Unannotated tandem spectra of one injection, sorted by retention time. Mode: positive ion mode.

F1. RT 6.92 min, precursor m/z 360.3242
(225.091, 5)
(242.042, 11)
(292.875, 34)
(301.105, 20)
(301.910, 16)
(316.000, 4)
(323.909, 4)
(342.332, 100)
(343.327, 12)
(344.046, 11)

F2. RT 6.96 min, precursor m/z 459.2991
(116.889, 14)
(133.913, 11)
(157.935, 12)
(172.994, 7)
(173.936, 7)
(174.933, 100)
(329.192, 4)
(401.201, 37)

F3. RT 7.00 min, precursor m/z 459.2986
(116.857, 15)
(133.893, 12)
(157.988, 14)
(173.035, 4)
(174.013, 4)
(174.915, 100)
(401.190, 38)

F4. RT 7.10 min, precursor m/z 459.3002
(116.848, 19)
(134.008, 14)
(157.868, 12)
(173.043, 6)
(174.007, 5)
(174.903, 100)
(329.245, 3)
(390.932, 4)
(401.290, 39)
(440.810, 4)

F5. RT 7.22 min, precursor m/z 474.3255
(361.178, 3)
(362.234, 17)
(417.092, 18)
(418.119, 100)

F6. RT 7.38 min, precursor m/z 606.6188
(272.233, 8)
(287.000, 4)
(322.273, 4)
(361.225, 13)
(367.000, 4)
(435.273, 4)
(448.139, 9)
(462.324, 12)
(471.053, 13)
(499.091, 4)
(537.818, 4)
(538.545, 4)
(539.407, 8)
(543.318, 14)
(548.636, 4)
(552.688, 14)
(561.026, 28)
(561.818, 4)
(571.725, 10)
(583.354, 25)
(588.155, 100)
(588.712, 50)
(589.440, 20)
(596.545, 4)
(597.636, 5)

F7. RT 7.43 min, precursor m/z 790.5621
(605.497, 100)
(649.520, 12)
(650.485, 7)
(691.310, 3)
(702.360, 5)
(721.778, 4)
(767.685, 3)
(772.577, 28)
(773.263, 10)

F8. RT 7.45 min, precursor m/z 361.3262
(109.055, 15)
(165.095, 22)
(175.224, 25)
(185.125, 14)
(195.000, 5)
(202.771, 15)
(219.182, 6)
(226.226, 17)
(249.108, 66)
(259.000, 5)
(262.000, 6)
(273.129, 30)
(277.037, 14)
(292.876, 74)
(294.045, 13)
(299.364, 6)
(301.091, 6)
(305.229, 68)
(314.985, 36)
(317.137, 14)
(322.838, 35)
(325.049, 13)
(331.046, 13)
(343.128, 100)

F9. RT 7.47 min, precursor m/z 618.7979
(212.818, 4)
(249.091, 4)
(271.326, 9)
(291.364, 4)
(485.050, 9)
(492.600, 11)
(512.091, 4)
(533.720, 18)
(534.364, 4)
(550.961, 22)
(556.268, 17)
(557.727, 4)
(558.364, 4)
(559.455, 4)
(560.455, 14)
(573.254, 32)
(574.214, 15)
(582.595, 10)
(585.132, 17)
(600.405, 100)
(601.727, 4)
(609.317, 8)

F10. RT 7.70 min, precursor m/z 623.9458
(184.107, 17)
(185.095, 20)
(268.332, 11)
(269.140, 15)
(337.342, 100)
(342.273, 6)
(344.325, 15)
(370.035, 13)
(385.365, 23)
(453.673, 14)
(487.952, 11)
(494.044, 14)
(517.019, 19)
(555.494, 15)
(556.051, 13)
(563.225, 12)
(566.000, 5)
(567.547, 17)
(577.455, 6)
(605.624, 78)

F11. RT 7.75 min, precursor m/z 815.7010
(184.079, 100)
(290.946, 6)
(465.455, 3)
(736.954, 9)
(746.652, 12)
(762.084, 25)
(770.498, 5)
(797.582, 26)
(798.270, 10)

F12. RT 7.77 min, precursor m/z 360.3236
(163.182, 6)
(176.871, 14)
(204.785, 16)
(248.136, 15)
(254.273, 5)
(277.909, 5)
(291.970, 58)
(292.913, 45)
(300.688, 12)
(313.864, 17)
(315.866, 15)
(342.154, 100)
(344.072, 48)

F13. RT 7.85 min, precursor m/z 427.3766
(110.992, 37)
(129.011, 41)
(141.001, 5)
(159.128, 3)
(165.186, 9)
(169.142, 3)
(173.042, 3)
(189.093, 7)
(203.134, 4)
(217.135, 5)
(269.024, 100)
(271.143, 5)
(286.925, 31)
(293.229, 3)
(315.296, 33)
(358.893, 6)
(359.999, 5)
(364.096, 6)
(373.137, 4)
(380.881, 31)
(383.044, 18)
(409.321, 27)

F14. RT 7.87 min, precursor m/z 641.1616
(195.132, 7)
(255.134, 6)
(341.334, 9)
(342.319, 7)
(367.230, 7)
(369.414, 15)
(416.091, 4)
(454.091, 4)
(459.227, 13)
(521.273, 3)
(573.283, 9)
(584.465, 14)
(594.909, 16)
(605.328, 8)
(611.680, 11)
(622.254, 25)
(623.078, 100)
(623.757, 9)
(625.273, 3)

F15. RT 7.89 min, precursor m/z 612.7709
(221.100, 7)
(267.013, 5)
(268.995, 6)
(281.092, 4)
(339.361, 5)
(355.117, 60)
(356.039, 38)
(357.078, 100)
(358.081, 7)
(372.310, 5)
(497.233, 3)
(500.354, 5)
(544.910, 4)
(556.234, 16)
(577.376, 4)
(594.781, 8)
(595.505, 6)

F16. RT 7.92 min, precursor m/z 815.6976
(184.060, 100)
(415.314, 5)
(461.320, 7)
(747.675, 5)
(762.191, 11)
(769.947, 7)
(771.420, 6)
(779.501, 5)
(780.585, 9)
(797.497, 63)
(801.457, 11)

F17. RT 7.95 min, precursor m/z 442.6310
(184.182, 4)
(186.226, 10)
(298.909, 3)
(309.364, 4)
(311.364, 4)
(315.134, 9)
(316.232, 13)
(316.807, 27)
(327.230, 7)
(352.993, 18)
(370.395, 43)
(373.727, 3)
(374.766, 8)
(383.273, 6)
(387.053, 9)
(395.948, 9)
(396.909, 4)
(397.909, 5)
(399.231, 9)
(401.727, 4)
(424.199, 100)
(425.099, 25)

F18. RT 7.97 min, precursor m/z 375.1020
(149.142, 9)
(182.000, 5)
(186.959, 12)
(196.909, 4)
(207.042, 10)
(219.091, 4)
(252.000, 4)
(255.187, 23)
(269.316, 16)
(279.182, 6)
(287.272, 20)
(288.776, 10)
(292.957, 11)
(307.002, 56)
(329.047, 9)
(331.173, 18)
(334.091, 5)
(346.273, 4)
(356.365, 16)
(357.182, 100)
(358.231, 9)
(359.218, 10)

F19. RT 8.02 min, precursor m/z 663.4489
(258.041, 12)
(323.403, 16)
(437.507, 16)
(495.150, 13)
(513.000, 4)
(551.182, 5)
(577.957, 9)
(594.783, 23)
(605.414, 11)
(607.342, 100)
(616.000, 5)
(645.410, 30)

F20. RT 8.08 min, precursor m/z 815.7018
(184.048, 100)
(461.306, 18)
(533.497, 4)
(630.508, 9)
(713.639, 5)
(755.133, 4)
(763.409, 8)
(773.145, 4)
(797.518, 65)

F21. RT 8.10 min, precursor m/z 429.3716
(163.158, 8)
(165.013, 44)
(173.037, 3)
(177.119, 3)
(191.064, 3)
(205.145, 12)
(219.027, 5)
(340.945, 100)
(358.800, 11)
(371.263, 3)
(401.386, 6)
(411.200, 13)

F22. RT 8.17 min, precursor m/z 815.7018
(184.118, 100)
(461.287, 19)
(476.493, 6)
(629.593, 9)
(674.312, 14)
(737.723, 8)
(747.839, 24)
(757.229, 4)
(762.079, 24)
(769.863, 5)
(796.863, 7)
(797.711, 35)

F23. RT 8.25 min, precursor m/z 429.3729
(163.023, 12)
(164.974, 57)
(172.947, 6)
(175.096, 7)
(191.105, 5)
(201.135, 3)
(205.058, 14)
(219.156, 6)
(303.268, 3)
(340.950, 100)
(359.208, 4)
(401.313, 12)
(411.360, 16)

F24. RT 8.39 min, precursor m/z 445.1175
(177.092, 4)
(341.035, 10)
(377.016, 3)
(409.320, 3)
(427.325, 11)
(428.922, 100)

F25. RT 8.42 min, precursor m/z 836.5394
(650.551, 3)
(651.444, 100)
(695.495, 30)
(749.314, 4)
(776.578, 11)
(777.403, 6)
(817.916, 4)

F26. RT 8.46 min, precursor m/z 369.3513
(94.916, 9)
(109.031, 13)
(121.054, 12)
(123.078, 13)
(133.073, 10)
(135.125, 61)
(147.132, 50)
(149.128, 37)
(161.101, 65)
(163.122, 18)
(175.152, 47)
(187.127, 10)
(189.051, 57)
(201.033, 23)
(203.031, 50)
(215.196, 34)
(217.111, 47)
(219.158, 17)
(221.203, 9)
(229.234, 22)
(233.141, 17)
(243.106, 100)
(245.214, 18)
(247.245, 14)
(257.250, 54)
(259.197, 56)
(271.152, 12)
(273.198, 36)
(280.970, 64)
(285.293, 25)
(287.248, 65)
(299.328, 11)
(300.918, 37)
(313.184, 13)
(326.958, 38)
(351.258, 30)

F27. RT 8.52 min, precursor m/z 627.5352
(264.244, 15)
(265.241, 13)
(269.264, 7)
(341.279, 100)
(446.454, 4)
(447.330, 5)

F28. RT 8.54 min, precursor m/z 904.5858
(269.091, 5)
(287.010, 41)
(313.364, 5)
(480.273, 5)
(588.548, 22)
(590.545, 5)
(599.509, 100)
(604.543, 55)
(605.727, 4)
(621.591, 10)
(756.760, 12)
(762.047, 21)
(784.689, 15)
(836.362, 24)
(844.195, 43)
(848.909, 5)
(858.273, 5)
(859.091, 5)
(868.364, 5)
(874.182, 5)
(886.503, 10)

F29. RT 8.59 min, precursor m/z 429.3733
(149.119, 5)
(163.054, 18)
(164.989, 100)
(173.035, 4)
(175.137, 9)
(177.080, 8)
(179.074, 4)
(191.096, 7)
(201.118, 4)
(205.067, 22)
(219.008, 9)
(233.045, 5)
(289.286, 3)
(303.178, 5)
(317.248, 3)
(331.202, 3)
(340.982, 97)
(401.375, 15)
(411.244, 19)

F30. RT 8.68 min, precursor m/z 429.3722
(137.099, 4)
(149.131, 4)
(163.120, 15)
(164.998, 100)
(173.002, 4)
(175.012, 7)
(177.000, 4)
(179.032, 3)
(189.063, 4)
(191.158, 9)
(201.164, 6)
(203.120, 4)
(205.032, 25)
(219.113, 10)
(233.118, 6)
(303.117, 4)
(317.215, 4)
(340.954, 80)
(345.301, 4)
(373.312, 4)
(401.282, 15)
(411.269, 21)

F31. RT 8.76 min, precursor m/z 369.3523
(95.068, 13)
(107.021, 12)
(109.092, 20)
(119.122, 9)
(121.051, 14)
(123.101, 9)
(133.133, 9)
(135.014, 45)
(147.035, 51)
(149.004, 39)
(161.091, 57)
(163.085, 17)
(175.079, 50)
(179.123, 10)
(187.165, 16)
(189.135, 40)
(201.161, 14)
(203.152, 44)
(215.235, 37)
(217.127, 29)
(219.184, 22)
(229.206, 39)
(233.223, 47)
(243.144, 100)
(245.232, 13)
(247.271, 18)
(257.140, 51)
(259.170, 48)
(271.212, 13)
(273.328, 19)
(281.064, 24)
(285.172, 15)
(287.161, 43)
(299.146, 10)
(313.317, 16)
(327.096, 26)

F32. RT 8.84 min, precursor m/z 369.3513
(95.004, 15)
(109.012, 15)
(121.069, 14)
(123.095, 11)
(133.027, 11)
(135.008, 55)
(147.012, 65)
(149.035, 40)
(161.079, 86)
(163.123, 14)
(165.131, 11)
(175.066, 36)
(177.180, 10)
(179.191, 11)
(189.181, 50)
(193.161, 8)
(201.146, 18)
(203.183, 47)
(215.136, 39)
(217.176, 28)
(219.185, 29)
(229.198, 39)
(233.120, 60)
(243.101, 100)
(245.215, 15)
(247.236, 16)
(257.230, 61)
(259.142, 53)
(273.304, 35)
(281.180, 12)
(285.302, 18)
(287.172, 58)
(299.331, 12)
(313.314, 16)
(327.135, 22)
(351.044, 21)

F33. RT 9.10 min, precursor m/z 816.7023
(184.044, 100)
(185.083, 8)
(431.493, 4)
(455.281, 6)
(462.409, 4)
(631.600, 16)
(675.524, 7)
(716.404, 5)
(748.836, 6)
(765.854, 3)
(772.644, 6)
(798.484, 55)
(799.775, 5)

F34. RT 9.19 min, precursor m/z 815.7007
(184.005, 100)
(461.212, 25)
(462.263, 5)
(465.325, 6)
(505.277, 3)
(630.592, 3)
(674.472, 6)
(797.629, 51)

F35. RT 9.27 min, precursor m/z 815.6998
(183.943, 100)
(461.280, 15)
(674.293, 4)
(714.715, 3)
(762.101, 8)
(797.496, 50)

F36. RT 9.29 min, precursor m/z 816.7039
(183.959, 100)
(185.068, 21)
(337.209, 17)
(461.025, 7)
(631.611, 13)
(664.087, 5)
(675.576, 12)
(718.419, 4)
(748.076, 8)
(753.453, 10)
(756.864, 4)
(763.272, 9)
(764.225, 4)
(782.692, 4)
(783.633, 6)
(798.532, 52)

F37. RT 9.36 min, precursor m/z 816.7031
(184.037, 100)
(185.130, 9)
(337.216, 12)
(341.405, 6)
(437.051, 4)
(463.125, 6)
(631.582, 27)
(647.682, 5)
(675.375, 10)
(756.315, 6)
(758.317, 4)
(763.109, 8)
(763.748, 7)
(764.275, 6)
(798.591, 38)

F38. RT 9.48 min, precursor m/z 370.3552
(109.054, 20)
(133.044, 20)
(135.003, 78)
(147.027, 68)
(148.019, 35)
(149.034, 59)
(161.130, 76)
(162.047, 35)
(163.072, 31)
(175.059, 47)
(189.072, 53)
(190.174, 33)
(200.994, 24)
(203.113, 55)
(204.219, 32)
(205.184, 19)
(215.125, 47)
(216.132, 25)
(217.147, 22)
(219.087, 27)
(229.195, 41)
(230.200, 23)
(233.155, 40)
(234.163, 33)
(243.149, 100)
(244.168, 75)
(247.257, 24)
(257.139, 59)
(258.152, 36)
(259.187, 63)
(260.282, 36)
(273.296, 33)
(274.218, 32)
(287.208, 60)
(288.186, 41)
(314.192, 25)

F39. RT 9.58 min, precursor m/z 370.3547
(94.911, 18)
(120.987, 21)
(134.995, 59)
(146.981, 65)
(148.115, 24)
(149.062, 36)
(161.032, 57)
(162.025, 32)
(175.160, 47)
(176.055, 20)
(187.196, 18)
(189.054, 45)
(190.140, 24)
(201.032, 26)
(203.093, 46)
(204.078, 30)
(215.111, 54)
(216.113, 29)
(217.130, 19)
(219.028, 26)
(229.212, 40)
(230.115, 27)
(233.190, 35)
(234.089, 33)
(243.215, 100)
(244.149, 65)
(247.253, 21)
(257.175, 50)
(258.158, 34)
(259.177, 48)
(260.257, 29)
(273.202, 23)
(274.305, 21)
(287.164, 44)
(288.292, 40)
(313.321, 18)

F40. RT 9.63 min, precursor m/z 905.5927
(283.032, 34)
(287.071, 32)
(288.229, 17)
(288.955, 9)
(307.182, 4)
(570.040, 11)
(577.416, 10)
(599.584, 9)
(600.337, 61)
(600.849, 11)
(605.502, 30)
(645.516, 100)
(690.727, 4)
(787.455, 4)
(821.182, 4)
(837.806, 17)
(845.818, 3)
(848.182, 3)
(865.494, 13)
(888.953, 14)

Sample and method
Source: Mus musculus
Instrument: LTQ-FT Thermo Scientific
Preparation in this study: Lipid droplets isolated from mouse liver, lipids extracted, diluted 1:50 for TG and 1:3 for phospholipids; reverse-phase C18 UHPLC (Hypersil GOLD) with positive ESI on LTQ-FT Ultra.
Treatment: fasted, normal chow diet
Material: hepatocyte lipid droplets
Method: TG positive mode LC-MS, LTQ ion trap
Genotype: wild type
Project: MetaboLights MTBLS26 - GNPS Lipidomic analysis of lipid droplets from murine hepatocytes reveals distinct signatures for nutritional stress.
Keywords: murine
